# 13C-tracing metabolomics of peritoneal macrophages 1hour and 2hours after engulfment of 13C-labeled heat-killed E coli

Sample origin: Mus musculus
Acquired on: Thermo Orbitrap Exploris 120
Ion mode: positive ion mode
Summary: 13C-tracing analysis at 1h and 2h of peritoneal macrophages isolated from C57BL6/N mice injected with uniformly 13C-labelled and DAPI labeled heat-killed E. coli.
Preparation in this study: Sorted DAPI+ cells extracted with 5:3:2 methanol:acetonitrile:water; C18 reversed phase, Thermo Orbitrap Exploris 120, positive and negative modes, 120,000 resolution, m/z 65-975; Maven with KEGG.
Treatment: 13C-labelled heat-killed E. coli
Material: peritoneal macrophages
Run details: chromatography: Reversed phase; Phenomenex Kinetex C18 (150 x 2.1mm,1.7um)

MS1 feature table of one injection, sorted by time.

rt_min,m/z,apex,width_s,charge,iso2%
1.70,290.189,6.1e4,1,-,-
1.70,478.236,5.3e4,1,-,-
1.70,559.798,4.9e4,1,-,-
1.70,730.380,4.5e4,2,-,-
1.70,588.622,4.0e4,1,-,-
1.71,499.521,2.0e5,1,2,-
1.71,587.954,1.5e5,1,-,-
1.71,705.343,1.2e5,1,-,-
1.71,399.206,1.1e5,1,-,-
1.71,290.151,7.7e4,1,-,-
1.71,519.503,7.3e4,1,-,-
1.71,705.143,6.9e4,1,-,-
1.71,565.480,6.2e4,1,-,-
1.71,519.253,6.2e4,1,2,-
1.71,500.274,5.7e4,1,-,-
1.71,525.034,4.3e4,1,-,-
1.71,687.361,4.1e4,2,-,-
1.71,676.554,3.8e4,1,-,-
1.71,445.243,1.7e5,1,-,-
1.71,556.303,1.7e5,1,1,-
1.71,280.129,9.7e4,1,-,-
1.71,253.118,7.6e4,1,-,-
1.72,294.861,6.0e5,1,3,-
1.72,460.496,5.0e5,1,2,-
1.72,460.746,4.3e5,1,-,-
1.72,613.658,3.1e5,1,3,-
1.72,556.551,3.1e5,1,2,-
1.72,146.118,2.9e5,1,-,-
1.72,445.442,2.8e5,1,-,-
1.72,565.603,2.5e5,1,3,-
1.72,434.034,2.1e5,1,-,-
1.72,542.291,1.9e5,1,-,-
1.72,229.155,1.8e5,1,-,-
1.72,433.833,1.8e5,1,-,-
1.72,223.108,1.6e5,1,-,-
1.72,441.788,1.6e5,1,2,-
1.72,445.842,1.5e5,2,-,-
1.72,110.522,1.4e5,2,-,-
1.72,267.134,1.3e5,1,-,-
1.72,434.234,1.3e5,1,-,-
1.72,459.445,1.3e5,1,-,-
1.72,239.149,1.1e5,1,-,-
1.72,459.645,1.1e5,1,-,-
1.72,461.248,1.0e5,1,-,-
1.72,574.304,9.9e4,1,-,-
1.72,574.054,8.9e4,1,2,-
1.72,581.812,8.3e4,1,-,-
1.72,292.192,8.0e4,1,-,-
1.72,582.063,7.6e4,1,-,-
1.72,459.846,7.3e4,1,-,-
1.72,465.651,6.8e4,1,-,-
1.72,262.119,5.9e4,1,-,-
1.72,551.617,5.5e4,1,-,-
1.72,540.491,4.8e4,1,-,-
1.72,281.185,4.1e4,1,-,-
1.72,292.443,3.7e4,1,-,-
1.72,231.170,7.0e5,1,-,-
1.72,158.961,6.7e5,2,-,-
1.72,517.526,4.7e5,1,2,-
1.72,517.277,3.9e5,1,2,-
1.72,556.801,2.9e5,1,-,-
1.72,237.123,2.7e5,1,-,-
1.72,186.956,2.6e5,2,-,-
1.72,154.990,2.5e5,1,-,-
1.72,403.233,2.3e5,2,1,-
1.72,283.175,2.2e5,1,-,-
1.72,445.642,2.2e5,1,-,-
1.72,199.988,1.5e5,2,-,-
1.72,195.993,1.3e5,2,-,-
1.72,184.986,1.1e5,1,-,-
1.72,150.128,1.1e5,2,-,-
1.72,200.972,1.0e5,1,-,-
1.72,118.086,9.3e4,1,-,-
1.72,295.129,9.0e4,1,-,-
1.72,446.042,8.8e4,1,-,-
1.72,689.368,8.5e4,1,3,-
1.72,171.993,8.4e4,2,-,-
1.72,153.139,8.3e4,2,-,-
1.72,171.149,8.3e4,1,-,-
1.72,119.086,8.3e4,1,-,-
1.72,159.969,7.6e4,1,-,-
1.72,465.851,7.3e4,1,-,-
1.72,203.085,6.6e4,1,-,-
1.72,280.185,6.4e4,1,-,-
1.72,172.977,6.3e4,2,-,-
1.72,178.991,5.9e4,1,-,-
1.72,130.967,5.7e4,1,-,-
1.72,154.967,4.7e4,1,-,-
1.72,494.918,4.0e4,1,-,-
1.72,182.962,4.0e4,1,-,-
1.72,156.966,3.8e4,1,-,-
1.73,300.199,8.7e5,1,2,-
1.73,507.775,6.3e5,1,2,-
1.73,508.025,6.2e5,1,-,-
1.73,202.078,4.5e5,2,1,-
1.73,113.964,3.5e5,1,-,-
1.73,182.985,3.0e5,1,-,-
1.73,223.988,2.4e5,2,-,-
1.73,141.959,2.2e5,2,-,-
1.73,201.008,2.0e5,2,-,-
1.73,561.625,1.6e5,1,3,-
1.73,508.527,1.4e5,1,-,-
1.73,158.003,1.4e5,1,-,-
1.73,217.155,1.2e5,1,-,-
1.73,141.114,1.2e5,1,-,-
1.73,176.972,1.1e5,2,-,-
1.73,279.093,1.0e5,1,-,-
1.73,305.157,1.0e5,1,-,-
1.73,599.391,1.0e5,1,-,-
1.73,100.076,8.6e4,1,-,-
1.73,125.986,8.4e4,1,-,-
1.73,540.040,8.2e4,1,-,-
1.73,539.791,7.6e4,1,2,-
1.73,677.364,6.6e4,2,-,-
1.73,115.964,6.2e4,1,-,-
1.73,131.974,5.9e4,1,-,-
1.73,637.822,5.9e4,1,-,-
1.73,156.991,5.8e4,1,-,-
1.73,172.956,5.7e4,1,-,-
1.73,167.013,5.7e4,1,-,-
1.73,114.074,5.6e4,1,-,-
1.73,283.263,5.3e4,1,-,-
1.73,169.977,5.1e4,1,-,-
1.73,314.181,5.0e4,1,-,-
1.73,148.977,4.3e4,1,-,-
1.73,170.096,4.3e4,1,-,-
1.73,102.128,3.9e4,1,-,-
1.73,229.137,3.8e4,1,-,-
1.73,155.003,3.8e4,1,-,-
1.73,751.063,3.7e4,2,-,-
1.73,342.875,3.7e4,1,-,-
1.73,295.165,2.0e5,1,-,-
1.73,263.142,1.9e5,1,-,-
1.73,265.155,1.8e5,1,-,-
1.73,425.215,5.8e4,1,-,-
1.74,344.228,2.2e5,1,-,-
1.74,692.021,4.5e5,1,-,-
1.74,691.854,4.4e5,1,3,-
1.74,830.224,3.0e5,1,-,-
1.74,830.024,2.8e5,1,-,-
1.74,830.425,2.2e5,1,-,-
1.74,692.355,2.1e5,1,-,-
1.74,830.626,1.6e5,1,-,-
1.74,691.687,1.4e5,1,-,-
1.74,350.207,1.3e5,1,2,-
1.74,332.872,1.2e5,1,3,-
1.74,829.823,1.1e5,1,1,-
1.74,769.152,8.8e4,1,-,-
1.74,705.225,6.6e4,2,-,-
1.74,372.220,6.5e4,1,-,-
1.74,713.203,5.0e4,1,3,-
1.74,769.060,4.7e4,1,-,-
1.74,769.427,4.0e4,1,-,-
1.75,848.818,3.5e5,1,-,-
1.75,848.617,2.7e5,1,1,-
1.75,849.219,1.8e5,1,-,-
1.75,846.416,1.5e5,2,-,-
1.75,848.417,1.5e5,1,-,-
1.75,846.616,9.1e4,2,-,-
1.75,705.139,8.1e4,1,-,-
1.75,690.160,7.6e4,1,-,-
1.75,705.057,5.2e4,1,-,-
1.75,811.601,5.1e4,1,-,-
1.75,704.973,4.1e4,1,-,-
1.75,809.399,7.0e5,1,-,-
1.75,808.598,5.6e5,1,1,-
1.75,834.611,3.9e5,1,-,-
1.75,834.811,3.2e5,1,-,-
1.75,834.410,3.2e5,1,1,-
1.75,849.018,2.6e5,1,-,-
1.75,846.015,1.9e5,1,-,-
1.75,835.011,1.9e5,2,-,-
1.75,846.215,1.9e5,1,-,-
1.75,845.816,1.8e5,1,-,-
1.75,834.209,1.6e5,1,1,-
1.75,845.617,8.1e4,2,-,-
1.75,544.287,5.5e4,1,-,-
1.75,811.802,4.7e4,1,-,-
1.75,812.001,4.2e4,1,-,-
1.75,675.353,9.4e4,1,-,-
1.75,819.810,8.1e4,1,1,-
1.75,675.604,6.3e4,1,-,-
1.75,684.350,6.2e4,1,-,-
1.76,357.214,5.1e5,1,2,-
1.76,820.211,1.9e5,2,-,-
1.76,820.411,1.9e5,1,-,-
1.76,820.010,1.8e5,1,-,-
1.76,599.497,1.5e5,1,-,-
1.76,420.727,1.3e5,1,-,-
1.76,820.612,1.3e5,1,-,-
1.76,432.280,1.1e5,1,-,-
1.76,388.254,7.6e4,1,-,-
1.76,599.698,7.4e4,1,-,-
1.76,416.250,6.0e4,1,-,-
1.76,476.307,1.4e5,1,-,-
1.76,520.333,1.4e5,1,-,-
1.77,279.170,8.4e5,1,1,-
1.77,245.186,4.4e5,2,-,-
1.77,882.893,1.9e5,1,2,-
1.77,158.961,8.0e5,5,-,-
1.77,710.610,5.2e5,1,2,-
1.77,710.360,4.8e5,1,2,-
1.77,313.155,2.3e5,2,-,-
1.77,870.446,2.0e5,1,-,-
1.77,870.193,1.3e5,2,-,-
1.77,846.683,1.3e5,1,-,-
1.77,866.691,1.2e5,1,-,-
1.77,846.818,8.1e4,2,-,-
1.78,176.143,3.9e5,2,-,-
1.78,201.008,2.6e5,3,-,-
1.78,660.096,2.0e5,2,-,-
1.78,253.141,1.9e5,2,-,-
1.78,659.845,1.8e5,1,2,-
1.78,847.843,1.6e5,2,-,-
1.78,203.085,1.6e5,7,-,-
1.78,88.509,1.5e5,11,-,-
1.78,189.149,6.7e5,2,-,-
1.78,211.130,5.9e5,2,-,-
1.78,158.003,2.1e5,5,-,-
1.78,199.988,2.1e5,6,-,-
1.78,547.781,1.9e5,1,-,-
1.78,200.972,1.7e5,12,-,-
1.78,176.972,1.4e5,5,-,-
1.78,304.212,1.2e5,1,-,-
1.78,153.127,1.0e5,1,-,-
1.78,128.951,8.6e4,5,-,-
1.79,459.257,3.3e5,2,1,-
1.79,186.956,2.6e5,5,-,-
1.79,99.014,2.6e5,7,-,-
1.79,260.186,2.6e5,1,-,-
1.79,141.114,2.3e5,8,-,-
1.79,180.065,2.0e5,1,-,-
1.79,847.928,1.7e5,3,-,-
1.79,171.993,1.5e5,5,-,-
1.79,90.008,1.3e5,3,-,-
1.79,112.520,9.3e4,5,-,-
1.79,154.967,9.2e4,7,-,-
1.79,174.128,8.5e4,2,-,-
1.79,437.274,8.2e4,2,-,-
1.79,110.522,3.7e5,3,-,-
1.79,239.175,2.7e5,2,-,-
1.79,113.096,2.0e5,2,-,-
1.79,782.780,1.5e5,2,-,-
1.79,169.977,1.1e5,7,-,-
1.79,363.238,3.1e5,3,-,-
1.79,111.039,2.9e5,7,-,-
1.79,259.202,2.2e5,2,-,-
1.79,125.986,2.0e5,6,-,-
1.79,906.397,1.9e5,2,-,-
1.79,255.157,1.6e5,3,-,-
1.79,167.999,1.1e5,11,-,-
1.79,172.977,8.6e4,7,-,-
1.79,191.001,7.7e4,8,-,-
1.80,97.515,2.5e5,13,-,-
1.80,171.149,2.1e5,30,-,-
1.80,214.141,1.5e5,3,-,-
1.80,283.263,9.8e4,28,-,-
1.80,178.991,1.7e5,12,-,-
1.80,906.488,1.7e5,2,-,-
1.80,90.008,1.6e5,1,-,-
1.80,112.519,1.6e5,2,-,-
1.80,343.212,1.3e5,16,-,-
1.80,77.999,1.2e5,11,-,-
1.80,126.972,1.2e5,8,-,-
1.80,181.996,1.1e5,9,-,-
1.80,116.524,8.7e4,10,-,-
1.81,204.105,2.9e5,1,-,-
1.81,385.220,3.9e5,2,1,-
1.81,167.013,1.9e5,8,-,-
1.81,345.227,1.8e5,2,-,-
1.81,169.122,1.7e5,3,-,-
1.81,831.198,1.4e5,2,-,-
1.81,99.012,8.9e4,4,-,-
1.81,169.086,7.8e4,3,-,-
1.81,364.241,7.3e4,2,-,-
1.81,95.044,6.6e4,7,-,-
1.82,403.233,5.6e5,19,1,-
1.82,118.086,2.5e5,25,-,-
1.82,131.974,2.0e5,10,-,-
1.82,119.086,1.4e5,17,-,-
1.82,202.159,1.3e5,4,-,-
1.82,100.011,1.3e5,9,-,-
1.82,200.996,6.5e4,4,-,-
1.82,257.168,1.2e5,3,-,-
1.82,204.175,6.0e4,2,-,-
1.83,141.959,4.4e5,11,-,-
1.83,195.993,3.5e5,12,-,-
1.83,353.117,3.0e5,1,-,-
1.83,185.154,1.8e5,2,-,-
1.83,98.014,1.5e5,16,-,-
1.83,194.115,9.5e4,1,-,-
1.83,172.133,8.7e4,2,-,-
1.83,225.146,7.2e4,2,-,-
1.83,191.164,5.8e4,3,-,-
1.83,321.069,5.6e4,6,-,-
1.83,133.975,5.5e4,9,-,-
1.83,100.076,2.1e5,16,-,-
1.83,223.180,1.9e5,4,-,-
1.83,102.536,1.5e5,7,-,-
1.83,309.127,1.4e5,1,-,-
1.83,101.509,6.6e4,9,-,-
1.84,419.264,6.6e4,3,-,-
1.84,332.243,6.6e4,2,-,-
1.84,281.172,6.3e4,5,-,-
1.84,131.930,4.1e4,5,-,-
1.84,273.167,1.7e5,2,-,-
1.84,159.969,1.5e5,11,-,-
1.84,112.519,1.4e5,13,-,-
1.84,90.008,1.4e5,3,-,-
1.84,251.185,1.1e5,2,-,-
1.84,174.953,1.0e5,10,-,-
1.84,68.994,9.9e4,8,-,-
1.84,329.159,8.9e4,10,-,-
1.84,241.180,8.5e4,4,-,-
1.84,155.994,5.6e4,9,-,-
1.84,285.131,3.9e4,2,-,-
1.84,79.018,3.8e4,1,-,-
1.84,213.112,3.7e4,4,-,-
1.84,94.045,5.6e5,11,-,-
1.84,115.075,4.7e5,1,-,-
1.84,172.956,3.1e5,10,-,-
1.84,303.058,2.0e5,11,-,-
1.84,122.547,2.0e5,7,-,-
1.84,118.528,1.6e5,15,-,-
1.84,235.094,1.3e5,4,-,-
1.84,259.190,4.6e4,3,-,-
1.84,119.536,4.3e4,8,-,-
1.84,269.172,4.2e4,1,-,-
1.85,137.133,1.4e5,3,-,-
1.85,94.547,4.2e4,4,-,-
1.85,97.065,3.9e4,4,-,-
1.85,115.076,5.7e5,2,-,-
1.85,184.115,5.6e4,2,-,-
1.85,83.536,4.9e4,5,-,-
1.86,441.246,5.8e5,4,1,-
1.86,217.180,1.9e5,4,-,-
1.86,218.121,1.4e5,2,-,-
1.86,165.983,9.7e4,11,-,-
1.86,269.136,7.7e4,2,-,-
1.86,202.126,5.7e4,3,-,-
1.86,271.115,5.6e4,3,-,-
1.86,114.559,5.1e4,5,-,-
1.86,464.322,4.6e4,3,-,-
1.86,91.006,4.4e4,7,-,-
1.86,227.164,4.0e4,5,-,-
1.86,119.014,2.1e5,15,-,-
1.86,401.253,1.4e5,4,-,-
1.86,405.285,7.0e4,2,-,-
1.86,198.149,4.8e4,1,-,-
1.87,114.074,6.6e5,8,1,-
1.87,109.023,3.4e5,13,-,-
1.87,90.008,1.4e5,2,-,-
1.87,291.196,1.2e5,2,-,-
1.87,445.277,1.1e5,2,-,-
1.87,187.133,9.6e4,2,-,-
1.87,423.295,8.3e4,2,-,-
1.87,166.991,5.2e4,7,-,-
1.87,339.142,5.2e4,3,-,-
1.87,125.096,4.8e4,9,-,-
1.87,209.201,4.5e4,3,-,-
1.87,181.159,4.4e4,6,-,-
1.87,194.118,3.7e4,8,-,-
1.87,246.243,3.4e5,1,1,-
1.87,239.162,2.3e5,3,-,-
1.87,309.206,7.7e4,4,-,-
1.87,300.290,5.5e4,2,-,-
1.88,199.169,5.4e5,3,1,-
1.88,345.227,3.0e5,3,-,-
1.88,111.519,2.6e5,13,-,-
1.88,128.107,6.9e4,4,-,-
1.88,297.055,6.5e4,2,-,-
1.88,180.990,6.2e4,10,-,-
1.88,109.524,3.9e4,5,-,-
1.88,202.217,3.9e4,2,-,-
1.88,153.993,3.8e4,11,-,-
1.88,101.012,3.7e4,5,-,-
1.88,193.504,6.1e4,8,-,-
1.88,167.107,5.2e4,11,-,-
1.88,91.028,4.7e4,2,-,-
1.88,293.136,4.1e4,4,-,-
1.89,145.122,1.7e5,2,-,-
1.89,143.959,5.5e4,13,-,-
1.89,142.123,5.3e4,2,-,-
1.89,183.988,5.2e4,7,-,-
1.89,92.504,4.4e4,8,-,-
1.89,337.125,3.6e4,1,-,-
1.89,110.522,5.4e5,12,-,-
1.89,127.112,4.5e5,2,1,-
1.89,110.519,8.9e4,14,-,-
1.89,283.188,8.4e4,5,-,-
1.89,331.209,7.0e4,2,-,-
1.89,309.227,6.7e4,2,-,-
1.89,163.133,4.7e5,2,1,5
1.89,107.071,8.4e4,2,-,-
1.89,448.291,7.7e4,12,-,-
1.89,184.002,6.1e4,12,-,-
1.89,207.186,6.0e4,7,-,-
1.89,230.175,5.9e4,2,-,-
1.89,243.196,5.7e4,5,-,-
1.89,290.196,4.4e4,1,-,-
